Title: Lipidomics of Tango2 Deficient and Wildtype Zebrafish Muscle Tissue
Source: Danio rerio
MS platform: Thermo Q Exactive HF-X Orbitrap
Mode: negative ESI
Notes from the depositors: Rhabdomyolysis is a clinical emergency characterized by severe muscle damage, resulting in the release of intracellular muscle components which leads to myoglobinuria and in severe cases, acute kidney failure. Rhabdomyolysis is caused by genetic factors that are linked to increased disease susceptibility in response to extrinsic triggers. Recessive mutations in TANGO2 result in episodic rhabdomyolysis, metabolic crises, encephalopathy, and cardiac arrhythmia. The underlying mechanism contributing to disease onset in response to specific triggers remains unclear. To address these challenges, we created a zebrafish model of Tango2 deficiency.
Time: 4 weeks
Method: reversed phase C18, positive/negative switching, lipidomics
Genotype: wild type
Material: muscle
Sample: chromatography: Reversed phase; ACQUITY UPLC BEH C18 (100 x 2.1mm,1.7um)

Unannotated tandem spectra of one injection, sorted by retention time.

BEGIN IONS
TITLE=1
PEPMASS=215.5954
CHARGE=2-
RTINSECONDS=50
125.8725 999
157.8626 272
126.8803 73
170.8704 41
END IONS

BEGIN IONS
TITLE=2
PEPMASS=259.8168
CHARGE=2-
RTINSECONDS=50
221.8426 999
223.8394 604
219.0853 59
END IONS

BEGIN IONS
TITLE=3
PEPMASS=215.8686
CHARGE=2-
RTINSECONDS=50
125.8725 999
157.8627 288
126.8805 76
170.8703 47
END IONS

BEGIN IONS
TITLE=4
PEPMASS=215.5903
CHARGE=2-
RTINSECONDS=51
125.8725 999
157.8626 282
126.8803 76
END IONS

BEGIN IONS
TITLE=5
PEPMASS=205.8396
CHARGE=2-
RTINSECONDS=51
125.8725 999
160.8417 283
161.8495 266
157.8627 261
END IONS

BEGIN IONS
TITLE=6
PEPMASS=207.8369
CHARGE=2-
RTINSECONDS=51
127.8695 999
125.8725 506
163.8465 412
162.8387 405
159.8596 249
157.8626 132
207.8368 51
217.0216 44
END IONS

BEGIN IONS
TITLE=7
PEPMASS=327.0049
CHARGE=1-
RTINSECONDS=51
327.0054 999
307.0006 246
219.0484 86
286.9934 84
50.9275 24
290.9652 18
END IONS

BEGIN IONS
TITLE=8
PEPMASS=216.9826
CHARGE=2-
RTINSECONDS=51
127.8695 999
159.8596 298
172.9924 178
145.0264 96
125.8725 95
126.8726 76
181.8978 66
128.8775 58
61.9873 55
219.0505 51
END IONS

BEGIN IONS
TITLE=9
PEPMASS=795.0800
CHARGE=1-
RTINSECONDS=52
795.0751 999
301.7027 319
470.7056 291
397.3283 285
107.0815 267
196.9362 244
387.4122 235
END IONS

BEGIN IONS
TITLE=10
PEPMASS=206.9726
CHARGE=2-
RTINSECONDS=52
162.9825 999
127.8696 569
118.9923 480
125.8726 315
206.9720 263
163.8465 240
162.8386 219
159.8597 137
157.8628 86
75.0022 50
END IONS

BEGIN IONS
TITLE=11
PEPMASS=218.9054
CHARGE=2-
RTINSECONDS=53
129.8665 999
174.9896 890
160.8418 702
201.8354 571
127.8698 550
128.8697 496
198.9817 312
60.9214 293
184.8758 280
170.9866 255
202.8878 239
175.0368 234
61.9873 206
198.9996 144
190.9918 140
135.0236 133
157.5400 131
END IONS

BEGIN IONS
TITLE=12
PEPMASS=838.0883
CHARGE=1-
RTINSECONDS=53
301.7053 999
60.9174 940
838.0831 928
701.6371 699
374.1681 572
257.7640 509
350.4183 457
60.9204 453
108.8463 418
END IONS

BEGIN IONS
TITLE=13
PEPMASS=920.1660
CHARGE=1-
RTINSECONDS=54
215.9713 999
920.1641 109
756.7022 101
224.1756 95
105.0744 85
163.9125 83
END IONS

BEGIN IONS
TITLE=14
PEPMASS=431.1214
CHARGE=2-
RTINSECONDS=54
231.0753 999
199.0373 694
173.0579 440
218.6766 253
411.0068 176
431.1233 144
390.9954 108
171.0562 62
187.0982 60
231.0121 59
229.2744 57
122.9878 57
63.2053 54
125.0968 53
148.0508 49
60.5814 46
56.6583 45
85.1447 43
74.4084 43
72.2188 43
213.4312 41
59.8329 41
217.7654 40
END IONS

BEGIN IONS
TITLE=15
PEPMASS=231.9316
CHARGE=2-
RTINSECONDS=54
127.8695 999
175.9414 539
99.9250 515
181.8974 498
215.2428 482
115.9198 372
187.9424 294
159.8601 269
134.0468 259
143.9518 258
186.9347 251
204.8853 232
215.2688 203
100.9324 200
116.9276 175
129.9354 165
134.8646 162
142.9429 143
144.9227 131
132.8667 112
128.8777 108
84.9378 106
160.0456 96
157.9306 95
183.8937 92
186.9176 86
185.9511 84
60.8522 78
END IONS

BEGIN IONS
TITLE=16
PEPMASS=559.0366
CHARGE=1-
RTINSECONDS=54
559.0359 999
219.0063 84
539.0345 24
478.6757 24
485.0853 18
108.1158 18
END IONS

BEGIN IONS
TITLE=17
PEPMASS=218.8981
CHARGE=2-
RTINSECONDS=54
174.9900 999
129.8666 886
160.8415 825
201.8345 614
127.8693 598
128.8698 440
198.9821 407
175.0375 300
201.8785 296
161.8564 286
202.8868 281
198.9999 269
132.9897 250
170.9881 249
61.9873 244
184.8764 236
172.8830 230
178.9923 197
221.8500 190
154.9916 186
190.9923 176
60.5700 173
160.8553 148
237.8554 139
205.3942 138
END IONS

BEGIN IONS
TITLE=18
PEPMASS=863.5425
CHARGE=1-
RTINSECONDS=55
60.9277 999
710.9668 769
711.1073 721
213.0147 700
170.1193 425
809.4772 402
148.1171 382
164.9834 357
END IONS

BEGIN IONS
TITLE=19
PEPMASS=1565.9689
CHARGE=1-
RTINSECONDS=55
218.8700 999
169.5949 306
156.1000 303
883.5543 295
343.2509 286
316.7092 264
1353.5568 258
462.4260 246
179.9530 244
494.6790 239
200.0688 237
END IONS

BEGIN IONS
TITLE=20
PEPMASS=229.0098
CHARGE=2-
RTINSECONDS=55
229.0100 999
80.9159 310
181.8973 129
125.8725 120
202.8874 52
204.8842 32
209.0032 31
182.9546 31
157.8626 30
60.9260 28
184.8771 25
188.9968 20
185.0582 18
246.9306 18
99.9248 17
182.8287 17
92.9949 14
126.8809 14
142.9929 14
184.9226 13
END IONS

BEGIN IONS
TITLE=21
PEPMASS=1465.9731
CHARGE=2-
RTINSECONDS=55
709.1528 999
620.7498 313
314.8342 301
348.3552 301
330.0755 300
547.2495 287
149.2797 279
160.4902 259
END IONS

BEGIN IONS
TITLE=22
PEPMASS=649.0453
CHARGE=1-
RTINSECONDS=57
649.0461 999
435.0231 230
215.1692 156
215.1954 59
387.0237 29
367.0259 28
327.0044 25
213.0134 24
347.0138 23
580.0546 18
360.4144 16
316.3111 15
521.0267 15
629.0459 15
309.1905 14
178.0017 14
623.4590 13
170.7922 13
END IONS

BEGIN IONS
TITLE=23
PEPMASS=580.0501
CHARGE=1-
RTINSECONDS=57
580.0499 999
367.0350 93
218.9226 31
560.0450 26
559.0368 22
491.0475 11
230.2546 8
267.3020 8
102.9738 7
END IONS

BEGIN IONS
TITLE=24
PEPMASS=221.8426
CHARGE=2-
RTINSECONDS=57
221.8425 999
162.8386 44
176.8366 26
203.8313 26
204.8830 16
186.8732 10
184.8761 7
219.8448 6
203.8763 6
202.8865 6
123.9013 6
201.8798 5
END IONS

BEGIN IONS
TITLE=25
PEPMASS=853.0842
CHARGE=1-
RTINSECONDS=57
853.0845 999
60.9168 317
60.9202 264
702.3510 157
342.7456 153
102.1255 149
436.0833 143
213.0139 139
199.8352 133
255.0589 132
169.0325 125
END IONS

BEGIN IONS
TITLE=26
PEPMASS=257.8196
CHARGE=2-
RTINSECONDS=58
221.8424 999
219.8455 480
END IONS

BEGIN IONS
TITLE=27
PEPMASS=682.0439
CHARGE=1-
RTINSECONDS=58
453.0337 999
682.0450 509
213.0139 401
143.0107 213
60.9215 94
650.0491 73
239.0115 50
229.0092 49
91.9765 48
459.4510 44
END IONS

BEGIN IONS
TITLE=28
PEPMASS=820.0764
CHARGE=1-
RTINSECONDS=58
215.0486 999
820.0761 414
60.9255 182
717.7902 65
101.1126 60
END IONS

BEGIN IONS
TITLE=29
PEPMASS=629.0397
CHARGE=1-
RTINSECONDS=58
629.0392 999
215.0486 132
215.0123 62
215.0800 33
609.0242 31
60.9237 26
521.0234 23
214.9861 23
214.9018 19
60.9208 19
545.6342 17
343.9651 17
56.9876 17
234.9320 16
79.0568 15
END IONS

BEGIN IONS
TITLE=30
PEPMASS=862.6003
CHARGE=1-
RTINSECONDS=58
213.0144 999
60.9173 841
702.8497 788
311.0487 458
354.4012 453
92.9298 438
112.8907 426
END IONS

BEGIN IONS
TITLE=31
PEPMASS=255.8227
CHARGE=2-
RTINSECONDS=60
219.8455 999
END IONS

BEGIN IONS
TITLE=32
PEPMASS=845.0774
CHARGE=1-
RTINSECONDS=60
219.0232 999
845.0795 570
213.0131 272
554.6011 219
249.1408 201
111.0349 185
788.3222 184
183.1389 182
92.9286 160
END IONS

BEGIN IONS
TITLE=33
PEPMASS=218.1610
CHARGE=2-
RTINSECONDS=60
127.8695 999
159.8596 297
128.8778 77
181.8970 55
END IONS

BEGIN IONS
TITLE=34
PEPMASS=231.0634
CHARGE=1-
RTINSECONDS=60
231.0637 999
184.9499 880
159.0421 433
127.8693 301
167.0675 278
132.8671 241
156.9548 235
140.9601 228
175.9417 162
219.0218 160
181.8968 146
210.9996 115
99.9252 109
187.9417 93
187.0745 92
190.9926 90
143.9516 89
100.9329 75
202.8850 67
182.8978 63
159.8592 61
186.9345 60
147.0607 57
115.9202 57
116.9274 56
134.0465 51
128.8773 50
182.9872 48
END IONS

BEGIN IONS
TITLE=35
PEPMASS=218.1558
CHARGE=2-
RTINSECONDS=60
127.8695 999
159.8596 281
128.8778 70
181.8970 54
END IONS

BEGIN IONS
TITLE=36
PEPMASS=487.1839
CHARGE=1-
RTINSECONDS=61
259.1068 999
73.0397 752
215.9418 585
487.1823 545
173.0583 101
85.0398 59
420.0881 56
215.8785 55
155.9203 49
135.8848 49
END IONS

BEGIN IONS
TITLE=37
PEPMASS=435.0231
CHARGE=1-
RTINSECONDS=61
435.0231 999
327.0052 23
218.9977 23
415.0152 23
347.0115 22
367.0179 10
395.0097 9
162.8369 7
369.9165 6
201.9926 5
END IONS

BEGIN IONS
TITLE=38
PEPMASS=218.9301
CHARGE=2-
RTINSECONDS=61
129.8666 999
174.9897 854
160.8415 833
201.8346 627
127.8693 431
198.9818 338
161.8567 332
128.8696 317
201.8786 299
184.8758 295
202.8877 275
175.0368 197
159.8598 195
178.9922 162
61.9872 159
END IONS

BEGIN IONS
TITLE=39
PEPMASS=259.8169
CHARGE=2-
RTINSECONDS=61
221.8425 999
223.8395 626
217.4970 81
END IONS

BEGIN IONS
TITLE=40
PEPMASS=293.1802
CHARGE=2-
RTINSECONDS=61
293.1797 999
96.9592 512
217.4850 83
252.9902 34
217.5104 34
60.6264 30
164.8355 28
272.9975 23
END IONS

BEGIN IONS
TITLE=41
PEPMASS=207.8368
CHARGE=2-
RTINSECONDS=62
127.8695 999
125.8725 495
162.8386 412
163.8465 388
159.8596 296
157.8627 142
207.8377 51
END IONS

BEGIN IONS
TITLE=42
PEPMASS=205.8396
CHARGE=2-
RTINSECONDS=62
125.8724 999
160.8416 274
161.8494 269
157.8625 250
END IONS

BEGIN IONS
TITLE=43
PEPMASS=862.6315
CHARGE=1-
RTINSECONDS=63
219.0817 999
213.0139 332
246.8586 227
116.9279 205
313.2634 193
145.8537 190
228.9251 183
END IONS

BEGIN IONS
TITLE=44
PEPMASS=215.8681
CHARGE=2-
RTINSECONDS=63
125.8724 999
157.8625 273
126.8804 85
END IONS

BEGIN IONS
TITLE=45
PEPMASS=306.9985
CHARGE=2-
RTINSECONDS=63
306.9991 999
286.9923 240
217.2930 132
266.9864 72
96.9591 51
60.6357 42
301.1759 28
238.9939 26
193.8649 25
100.8455 23
156.2661 23
104.9753 23
98.4565 21
89.6503 20
END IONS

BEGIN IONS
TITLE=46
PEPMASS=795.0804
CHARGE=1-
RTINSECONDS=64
219.0026 999
795.0782 719
261.2137 231
410.1214 221
134.1446 182
END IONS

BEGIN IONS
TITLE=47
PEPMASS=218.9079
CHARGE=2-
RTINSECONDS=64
174.9890 999
201.8348 940
160.8409 831
129.8666 718
198.9815 485
202.8870 362
198.9995 330
184.8762 305
178.9927 303
175.0366 292
161.8559 270
127.8702 265
61.9873 260
170.9869 233
172.8833 226
128.8695 214
201.8791 190
166.8667 177
END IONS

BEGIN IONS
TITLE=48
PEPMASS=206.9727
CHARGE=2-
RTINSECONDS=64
162.9824 999
118.9922 495
127.8695 477
206.9716 260
125.8725 250
163.8465 222
162.8385 184
159.8596 130
157.8627 73
75.0022 59
126.8728 40
END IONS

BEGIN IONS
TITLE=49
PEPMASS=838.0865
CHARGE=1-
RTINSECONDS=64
215.7680 999
838.0777 174
70.0377 98
652.8765 92
373.2084 86
END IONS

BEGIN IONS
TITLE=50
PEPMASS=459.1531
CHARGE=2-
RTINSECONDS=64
245.0909 999
215.7624 309
459.1505 300
245.1191 58
60.7594 57
END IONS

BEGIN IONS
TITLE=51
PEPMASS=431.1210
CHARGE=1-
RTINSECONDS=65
231.0752 999
199.0371 700
173.0576 461
217.0316 257
411.0075 187
431.1217 160
217.0055 126
391.0027 89
231.0088 76
135.0309 68
171.0553 54
320.3048 53
210.2307 51
143.0497 47
54.0053 45
END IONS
